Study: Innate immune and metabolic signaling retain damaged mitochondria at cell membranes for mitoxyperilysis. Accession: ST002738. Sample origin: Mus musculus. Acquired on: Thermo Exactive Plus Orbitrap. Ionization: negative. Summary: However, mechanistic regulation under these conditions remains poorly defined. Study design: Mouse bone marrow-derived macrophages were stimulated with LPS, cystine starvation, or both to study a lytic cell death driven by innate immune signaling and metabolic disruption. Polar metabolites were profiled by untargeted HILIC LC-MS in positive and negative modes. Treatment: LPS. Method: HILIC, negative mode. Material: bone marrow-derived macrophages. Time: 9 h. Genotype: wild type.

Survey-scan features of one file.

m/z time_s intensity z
735.9185 812 8.9e4 2
722.9107 812 8.9e4 -
742.9256 812 6.5e4 -
144.0303 812 5.1e4 -
304.0473 815 6.8e5 -
736.9271 815 2.7e5 2
108.0200 815 2.7e5 -
306.0444 815 2.5e5 -
571.1315 815 1.8e5 -
71.0536 815 1.5e5 -
708.8949 815 1.5e5 2
177.0415 815 1.3e5 -
62.8614 815 9.4e4 -
66.8946 815 9.3e4 -
573.1283 815 5.7e4 -
134.0232 817 2.9e5 -
279.1014 817 2.4e5 -
267.1208 817 2.1e5 -
290.0885 817 1.9e5 -
267.1876 817 1.6e5 -
137.9867 817 1.4e5 -
676.8921 817 1.4e5 -
267.1308 817 8.9e4 -
101.0608 817 8.2e4 -
267.1366 817 8.0e4 -
163.0257 817 7.8e4 -
266.9515 817 7.7e4 -
267.1600 817 7.5e4 -
707.4036 817 4.7e4 -
261.1278 820 3.4e5 -
308.1156 820 6.0e4 -
91.1871 820 4.2e4 -
351.1017 822 5.9e4 -
178.0399 824 1.0e6 1
166.8336 824 8.0e5 1
363.1117 824 6.3e5 1
148.8638 824 1.8e5 -
198.0902 824 1.7e5 -
447.1918 824 1.6e5 -
162.0231 824 9.1e4 -
467.2148 824 7.0e4 -
157.9084 824 6.8e4 -
125.8723 824 6.3e4 -
210.9315 824 6.0e4 -
320.1284 824 5.1e4 -
173.0043 827 4.2e4 -
72.9427 829 5.5e5 -
150.0422 829 2.1e5 -
128.9992 829 9.6e4 -
74.9398 829 9.1e4 -
130.9962 829 6.1e4 -
125.8728 829 5.4e4 -
70.9457 831 7.0e5 -
266.0892 831 2.0e5 -
183.0158 831 1.4e5 -
134.8835 831 6.9e4 -
402.1226 831 5.3e4 -
233.0778 831 4.6e4 -
178.0369 836 5.2e4 -
299.1167 836 4.4e4 -
302.1508 841 5.5e5 1
329.1272 841 1.9e5 -
837.9537 841 1.2e5 2
702.8773 841 1.2e5 2
850.9606 841 8.9e4 -
331.1244 841 6.5e4 -
338.1274 841 4.7e4 -
191.8164 841 4.2e4 -
851.9687 844 4.3e5 2
838.9609 844 2.8e5 2
810.9276 844 1.8e5 2
150.8607 844 4.6e4 -
837.3449 844 4.3e4 -
162.8610 844 4.2e4 -
140.9759 846 2.8e5 -
87.9725 846 2.5e5 -
192.0527 846 1.6e5 -
125.8728 846 1.3e5 -
824.9438 846 9.0e4 1
144.9700 846 8.9e4 -
330.1667 846 6.7e4 -
217.0030 846 6.2e4 -
272.0552 846 5.0e4 -
803.9199 846 4.9e4 -
108.9198 846 4.6e4 -
826.4460 846 4.6e4 -
840.0073 846 4.3e4 -
695.3350 846 4.2e4 -
160.8646 846 4.2e4 -
132.8864 848 1.1e6 -
148.8639 848 8.6e5 -
513.1545 848 1.4e5 1
853.9732 848 1.1e5 2
227.0674 848 7.4e4 -
106.9228 848 4.8e4 -
330.2036 848 4.6e4 -
261.1275 851 9.4e5 1
239.0591 851 6.8e5 -
195.8108 851 6.7e5 -
261.0548 851 5.0e5 1
241.0562 851 2.1e5 -
134.8836 851 1.8e5 -
193.9789 851 1.2e5 -
312.9828 851 1.2e5 -
166.9839 851 1.2e5 -
314.9797 851 9.5e4 -
152.9369 851 8.1e4 -
162.0426 851 6.9e4 -
162.8094 851 5.5e4 -
160.8132 851 4.7e4 -
164.7817 851 4.6e4 -
188.8805 851 4.4e4 -
147.0452 853 8.2e5 1
265.1321 853 3.6e5 -
330.9557 853 2.4e5 -
227.1036 853 2.3e5 -
127.8733 853 2.0e5 -
332.9521 853 1.9e5 -
195.9760 853 1.8e5 -
129.8705 853 1.6e5 -
267.1290 853 1.3e5 -
152.9364 853 1.2e5 -
134.0472 853 1.1e5 -
255.9679 853 1.0e5 -
226.0311 853 9.7e4 -
103.0401 853 9.6e4 -
828.9454 853 9.5e4 2
315.9893 853 9.3e4 -
197.9731 853 9.2e4 -
207.9340 853 8.0e4 -
123.9493 853 7.3e4 -
154.9339 853 7.2e4 -
297.9342 853 7.2e4 -
131.8660 853 6.7e4 -
200.0483 855 9.4e5 1
190.0544 855 8.3e5 -
295.9373 855 4.3e5 -
829.9539 855 4.0e5 2
187.0378 855 2.7e5 -
269.0543 855 1.4e5 1
220.9708 855 1.4e5 -
816.4408 855 1.1e5 -
257.9945 855 1.0e5 -
838.0106 855 1.0e5 -
201.8021 855 8.8e4 -
334.9486 855 8.4e4 -
259.9915 855 7.0e4 -
147.0300 855 6.3e4 -
188.8840 855 5.8e4 -
816.9460 858 7.8e5 2
823.9536 858 2.5e5 2
133.8870 858 1.1e5 -
233.0777 858 7.2e4 -
166.9104 858 6.2e4 -
815.9379 858 5.0e4 -
158.8812 858 4.4e4 -
789.9229 860 8.6e5 2
180.0338 860 2.6e5 -
169.8321 860 2.0e5 -
267.0807 860 1.2e5 -
162.8641 860 1.1e5 -
160.8208 860 1.0e5 -
172.8266 860 7.7e4 -
840.9656 860 7.4e4 -
318.1131 860 6.3e4 -
162.8819 860 5.0e4 -
293.1505 862 1.2e6 1
170.8294 862 1.1e6 -
167.8347 862 7.8e5 -
803.9388 862 4.0e5 2
125.8729 862 2.9e5 -
290.0879 862 2.6e5 -
261.1241 862 2.2e5 -
180.0527 862 1.5e5 -
162.8179 862 1.5e5 -
160.8959 862 1.2e5 -
783.9162 862 1.1e5 -
467.2098 862 1.1e5 -
162.8034 862 9.1e4 -
162.8982 862 6.4e4 -
158.9164 862 6.1e4 -
127.8685 862 4.8e4 -
170.8322 865 4.3e5 -
261.9529 865 3.9e5 -
138.8602 865 3.0e5 -
127.8734 865 2.2e5 -
166.0639 865 2.1e5 -
162.8173 865 1.8e5 -
160.8197 865 1.6e5 -
221.9835 865 1.4e5 -
196.0284 865 1.2e5 -
162.8940 865 1.1e5 -
129.8690 865 9.5e4 -
189.0340 865 8.8e4 -
201.0881 865 8.6e4 -
336.1693 865 7.4e4 -
162.8712 865 6.5e4 -
166.0179 867 1.2e6 -
243.0621 867 5.9e5 -
335.0505 867 4.4e5 -
337.0476 867 2.5e5 -
130.0510 867 2.2e5 -
172.8292 867 1.5e5 -
147.0676 867 1.4e5 -
160.8643 867 1.4e5 -
162.8610 867 1.3e5 -
123.9020 867 1.1e5 -
282.0047 867 1.1e5 -
263.9497 867 1.0e5 -
160.7881 867 9.2e4 -
164.8597 867 8.5e4 -
164.7821 867 8.1e4 -
164.8748 867 6.8e4 -
242.0781 869 3.9e5 -
833.4687 869 2.5e5 -
257.1327 869 2.2e5 -
162.7849 869 1.4e5 -
784.9126 869 1.2e5 2
833.9702 869 1.2e5 -
154.8501 869 1.1e5 -
283.0682 869 5.7e4 -
720.8995 872 2.1e5 2
856.4222 872 1.1e5 -
192.9586 872 7.2e4 -
88.0038 872 6.9e4 -
307.1120 874 1.1e6 1
229.1345 874 1.4e5 -
854.9218 874 1.3e5 1
851.3415 874 1.3e5 -
850.3426 874 1.0e5 -
117.0557 874 7.6e4 -
326.0646 874 5.6e4 -
99.0452 874 5.1e4 -
867.9294 876 1.3e5 2
294.7318 876 9.9e4 -
442.9983 876 9.1e4 -
316.7226 876 7.4e4 -
296.7291 876 7.4e4 -
444.9948 876 7.1e4 -
318.7200 876 6.2e4 -
560.4870 879 1.2e6 -
704.3597 879 1.2e6 -
262.7585 879 1.2e6 -
706.3566 879 1.1e6 -
486.5535 879 1.1e6 -
478.5646 879 1.0e6 -
628.4288 879 9.0e5 -
338.6886 879 8.7e5 -
708.3540 879 8.4e5 -
634.4207 879 7.8e5 -
114.8942 879 7.0e5 -
412.6212 879 6.6e5 -
552.4964 879 6.0e5 -
702.3621 879 6.0e5 -
710.3515 879 5.4e5 -
132.9464 879 5.1e5 -
562.4843 879 4.9e5 -
636.4180 879 4.5e5 -
780.2905 879 3.9e5 -
782.2875 879 3.8e5 -
778.2933 879 3.7e5 -
488.5511 879 3.0e5 -
712.3483 879 2.4e5 -
776.2956 879 2.2e5 -
783.9049 879 2.2e5 -
784.2849 879 2.1e5 -
264.7561 879 2.1e5 -
626.4318 879 2.1e5 -
134.9435 879 2.0e5 -
852.2270 879 1.7e5 -
854.2238 879 1.6e5 -
858.2186 879 1.4e5 -
744.3208 879 1.4e5 -
340.6861 879 1.2e5 -
227.1037 879 1.2e5 -
135.9209 879 1.1e5 -
892.8863 879 8.7e4 2
564.4818 879 8.7e4 -
817.2570 879 7.9e4 -
91.6331 879 6.8e4 -
850.8411 881 1.3e5 -
868.9317 881 1.2e5 2
891.8873 881 9.2e4 -
784.4064 881 8.1e4 -
207.9340 881 6.2e4 -
812.8732 883 1.8e5 2
311.1070 883 1.1e5 -
160.8965 883 9.8e4 -
143.0350 883 8.5e4 -
171.0665 883 7.0e4 -
112.9993 883 5.2e4 -
257.9603 886 8.0e5 -
199.8049 886 5.2e5 -
259.9570 886 4.2e5 -
257.1328 886 2.4e5 -
261.9525 886 2.3e5 -
89.9696 886 2.1e5 -
172.8292 886 1.4e5 -
789.9229 886 1.3e5 -
162.8949 886 1.1e5 -
180.0528 886 1.0e5 -
153.0306 886 8.9e4 -
179.0562 886 8.9e4 -
211.0612 886 7.5e4 -
105.0193 886 7.0e4 -
138.0197 886 6.9e4 -
162.8981 886 5.5e4 -
170.8294 888 9.9e5 -
134.8661 888 9.8e5 -
197.8079 888 9.4e5 -
227.1401 888 8.2e5 1
243.0621 888 6.6e5 1
196.0287 888 2.9e5 -
142.9729 888 2.6e5 -
269.0543 888 2.3e5 -
125.8730 888 2.2e5 -
115.0401 888 2.0e5 -
127.8734 888 1.9e5 -
187.0976 888 1.5e5 -
201.8022 888 1.1e5 -
804.9402 888 7.8e4 -
144.0667 888 6.7e4 -
85.0293 890 6.3e5 -
129.0558 890 2.4e5 -
131.0350 890 2.3e5 -
119.0350 890 2.3e5 -
145.0508 890 2.1e5 -
159.0664 890 2.0e5 -
98.0247 890 1.6e5 -
173.0819 890 1.6e5 -
158.0824 890 1.3e5 -
157.0507 890 1.2e5 -
112.9855 890 8.3e4 -
99.0087 890 8.0e4 -
116.0353 893 2.3e5 -
102.0196 893 1.1e5 -
83.0249 893 1.1e5 -
103.0400 893 9.2e4 -
137.0245 893 8.6e4 -
790.4318 895 1.2e6 1
591.5678 895 1.1e6 -
588.5720 895 9.8e5 -
119.9470 895 8.0e5 -
592.5664 895 7.3e5 -
765.4468 895 7.0e5 -
852.3860 895 6.9e5 -
767.4440 895 6.9e5 1
766.4458 895 5.6e5 -
587.5738 895 5.4e5 -
707.4875 895 5.2e5 -
593.5647 895 5.2e5 -
708.4861 895 4.8e5 1
764.4487 895 4.7e5 -
614.5574 895 4.0e5 1
884.3602 895 3.8e5 -
883.3615 895 3.8e5 -
881.3639 895 3.5e5 -
882.3631 895 3.5e5 -
788.4352 895 3.2e5 -
705.4903 895 3.1e5 -
684.4995 895 2.7e5 -
763.4502 895 2.7e5 -
510.6205 895 1.8e5 -
295.8199 895 1.6e5 -
674.5141 897 1.2e6 1
734.4691 897 1.1e6 1
508.6232 897 8.6e5 -
854.3830 897 7.3e5 -
825.4023 897 5.5e5 -
826.4003 897 4.9e5 -
850.3888 897 4.9e5 1
706.4889 897 4.4e5 -
856.3800 897 4.2e5 -
568.5797 897 3.8e5 -
732.4723 897 3.7e5 -
334.7478 897 2.6e5 -
848.3919 897 2.2e5 -
626.5396 897 2.1e5 -
276.7890 897 1.8e5 -
94.9007 897 1.6e5 -
880.3667 897 1.4e5 -
845.4541 897 1.2e5 -
531.6111 897 9.6e4 -
474.7096 897 5.6e4 -
570.5769 897 5.6e4 -
92.9449 897 5.1e4 -
156.8778 900 9.5e5 -
823.4047 900 4.7e5 -
802.4142 900 3.4e5 -
92.9372 900 2.9e5 -
692.5276 900 2.7e5 1
92.9043 900 2.2e5 -
94.9345 900 1.9e5 -
634.5681 900 1.8e5 -
742.4577 900 1.7e5 -
532.6097 900 1.1e5 -
92.9179 900 1.1e5 -
92.9097 900 1.1e5 -
547.3621 900 8.9e4 -
646.5320 902 1.1e6 -
